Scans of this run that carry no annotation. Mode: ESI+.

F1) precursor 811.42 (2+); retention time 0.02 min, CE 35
1223.61:3 1222.52:10 1221.43:11 1166.44:4 1165.46:17 1164.45:18 1066.37:7 1065.36:9 995.42:4 994.39:5 793.96:5 793.00:9 788.46:10 787.76:8 737.38:18 736.53:100 728.35:3 727.56:7 723.60:3 722.64:20 680.98:10 680.03:79 671.24:3 666.47:15 665.71:10 538.34:3 308.15:4

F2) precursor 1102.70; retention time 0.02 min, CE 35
1084.48:38 1083.49:10 1074.43:3 1044.36:28 1043.49:7 989.31:4 971.39:5 893.41:4 892.32:11 891.50:3 875.32:3 834.84:6 745.59:3 666.27:85 665.21:100 648.28:24 647.26:28 638.45:3 632.44:7 608.33:10 607.14:11 598.38:4 537.16:4 536.22:3 515.19:3 514.18:6 505.25:3 504.22:10 487.26:8 486.28:23 485.31:23 392.16:3 391.20:3 373.28:4 357.29:4 339.17:10

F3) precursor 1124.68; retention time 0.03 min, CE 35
1106.57:27 1105.59:7 1096.55:5 1067.66:7 1066.56:100 1065.69:40 1062.58:3 1038.58:6 995.51:11 994.44:3 949.62:3 899.44:2 864.44:4 863.48:2

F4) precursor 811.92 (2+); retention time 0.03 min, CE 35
1223.54:7 1222.52:12 1221.49:6 1166.47:10 1165.52:26 1164.56:13 1137.42:3 1067.47:4 1066.46:10 1065.43:6 995.46:5 994.43:3 794.34:4 793.63:12 789.45:3 788.47:23 737.45:52 736.72:100 728.57:5 727.77:7 723.88:2 722.95:25 681.45:9 680.51:76 679.81:22 671.64:3 667.01:10 666.21:24 657.46:2 308.26:4

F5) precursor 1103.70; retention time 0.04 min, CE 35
1085.67:39 1084.97:6 1045.41:25 1044.36:5 990.67:3 989.95:5 972.43:3 971.36:4 894.30:6 893.14:8 876.38:4 875.21:4 836.26:3 746.15:6 745.01:3 728.48:3 667.32:68 666.29:100 665.27:26 649.30:18 648.29:19 647.02:5 634.16:3 633.22:5 609.19:6 608.33:12 607.23:6 605.19:3 516.19:5 506.07:4 487.24:6 486.31:18 485.32:12 391.98:3 340.24:4 339.24:7

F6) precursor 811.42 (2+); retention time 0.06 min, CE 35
1223.55:3 1222.50:9 1221.52:10 1166.42:6 1165.42:13 1164.49:23 1067.57:2 1066.48:7 1065.41:11 994.43:6 793.56:8 792.78:4 789.00:2 788.09:19 780.15:2 738.08:2 737.34:19 736.56:100 728.56:5 727.79:8 723.51:4 722.62:20 681.00:13 680.08:78 671.50:4 666.94:5 666.08:24 657.41:2 611.52:2 555.26:2 538.33:3 456.20:2 439.24:2 308.11:3

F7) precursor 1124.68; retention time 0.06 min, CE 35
1106.56:28 1105.57:15 1096.59:3 1095.58:2 1067.54:6 1066.51:100 1065.55:70 1038.51:7 1037.51:4 995.53:8 994.56:6 949.53:3 948.54:2 898.47:2 864.49:4 863.41:3

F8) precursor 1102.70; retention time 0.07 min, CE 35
1084.50:30 1083.78:7 1044.40:23 1043.66:9 989.78:2 989.15:5 971.48:3 893.32:6 892.40:10 875.50:2 873.22:2 835.22:2 834.20:8 746.33:4 730.37:3 666.23:100 665.17:64 648.25:25 647.22:19 632.26:2 620.30:2 608.28:13 607.28:8 599.43:3 537.33:3 536.26:4 505.31:4 503.93:6 487.21:6 486.21:18 485.26:10 391.28:2 372.20:3 357.33:3 338.96:9 311.21:2

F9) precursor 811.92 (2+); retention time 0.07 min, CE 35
1224.54:2 1223.46:7 1222.54:14 1221.50:5 1167.39:3 1166.40:12 1165.43:24 1164.43:9 1067.37:4 1066.38:11 1065.39:5 995.37:6 994.32:3 794.46:4 793.62:11 789.03:10 788.32:12 780.36:2 737.44:57 736.73:100 728.40:5 727.77:5 723.46:13 722.75:16 714.60:2 680.97:35 680.21:65 671.59:3 666.96:13 666.19:21 657.50:2 538.24:3 456.11:2 439.12:2 308.28:4

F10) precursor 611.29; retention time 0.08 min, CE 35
593.26:5 592.30:3 579.18:6 578.22:26 577.60:3 450.27:17 449.22:100 448.19:44 437.10:11 436.14:6 435.09:2 405.27:2 399.18:12 398.24:80 397.25:37 369.13:9 368.08:5 367.10:3 366.19:11 365.26:7 349.27:2 337.26:2 237.27:4 236.20:8 224.23:2 196.15:7 195.07:15 175.23:2 174.15:3

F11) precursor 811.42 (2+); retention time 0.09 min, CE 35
1223.42:4 1222.51:13 1221.42:13 1166.47:8 1165.52:20 1164.51:31 1136.43:3 1066.36:10 1065.39:11 995.42:5 994.38:7 794.01:7 793.07:10 789.01:5 788.04:20 780.28:3 737.85:4 736.95:100 736.22:73 728.43:5 727.64:9 723.52:6 722.62:23 681.43:4 680.46:61 679.80:63 671.73:2 671.11:3 666.49:23 665.79:21 657.62:3 538.37:3 533.46:2 439.22:3 421.18:3 308.22:5

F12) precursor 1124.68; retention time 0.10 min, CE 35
1106.58:27 1105.61:15 1096.62:3 1095.71:3 1067.55:5 1066.56:100 1065.54:69 1062.76:2 1038.56:6 1037.52:4 995.54:8 994.52:6 898.50:2 864.42:4 863.48:4

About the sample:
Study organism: Spinacia oleracea
Instrument: LTQ-FT (Thermo Fisher Scientific)
Run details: organism: Spinacia oleracea; tissue: leaf; treatment: UV cut film; cultivar: Nihon
